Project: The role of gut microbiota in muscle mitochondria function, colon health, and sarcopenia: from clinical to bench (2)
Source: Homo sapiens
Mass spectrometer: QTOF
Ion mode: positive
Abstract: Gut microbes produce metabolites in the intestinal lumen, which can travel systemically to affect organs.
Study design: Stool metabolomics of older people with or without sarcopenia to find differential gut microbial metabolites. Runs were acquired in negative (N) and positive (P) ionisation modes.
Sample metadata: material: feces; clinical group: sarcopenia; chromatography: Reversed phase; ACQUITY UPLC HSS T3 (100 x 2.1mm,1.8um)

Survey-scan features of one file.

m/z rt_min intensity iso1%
232.003 1.75 1.3e3 -
303.146 1.75 9.9e2 -
259.110 1.75 7.6e2 -
294.180 1.75 7.3e2 -
170.081 1.75 6.3e2 -
261.096 1.75 5.7e2 -
185.129 1.75 4.4e2 -
329.084 1.75 4.4e2 -
191.081 1.75 4.2e2 -
170.002 1.75 4.0e2 -
311.122 1.75 3.8e2 -
420.173 1.75 3.3e2 -
254.142 1.75 3.2e2 -
210.076 1.75 3.2e2 -
294.146 1.75 3.2e2 -
141.055 1.75 1.0e3 -
203.059 1.75 9.1e2 -
81.070 1.75 7.9e2 -
212.092 1.75 6.9e2 -
299.166 1.75 5.0e2 -
511.239 1.75 4.7e2 -
283.167 1.75 4.6e2 -
295.165 1.75 4.3e2 -
215.092 1.75 3.8e2 -
127.075 1.75 3.5e2 -
299.112 1.75 3.3e2 -
253.164 1.76 1.0e3 -
319.165 1.76 9.7e2 -
127.039 1.76 8.4e2 -
312.145 1.76 5.9e2 -
185.079 1.76 5.8e2 -
123.044 1.76 5.4e2 -
197.082 1.76 5.4e2 -
132.958 1.76 3.6e2 -
337.140 1.76 3.3e2 -
211.084 1.77 4.2e2 -
132.049 1.77 3.6e2 -
329.206 1.78 7.2e2 -
279.170 1.78 7.2e2 -
247.165 1.78 4.4e2 -
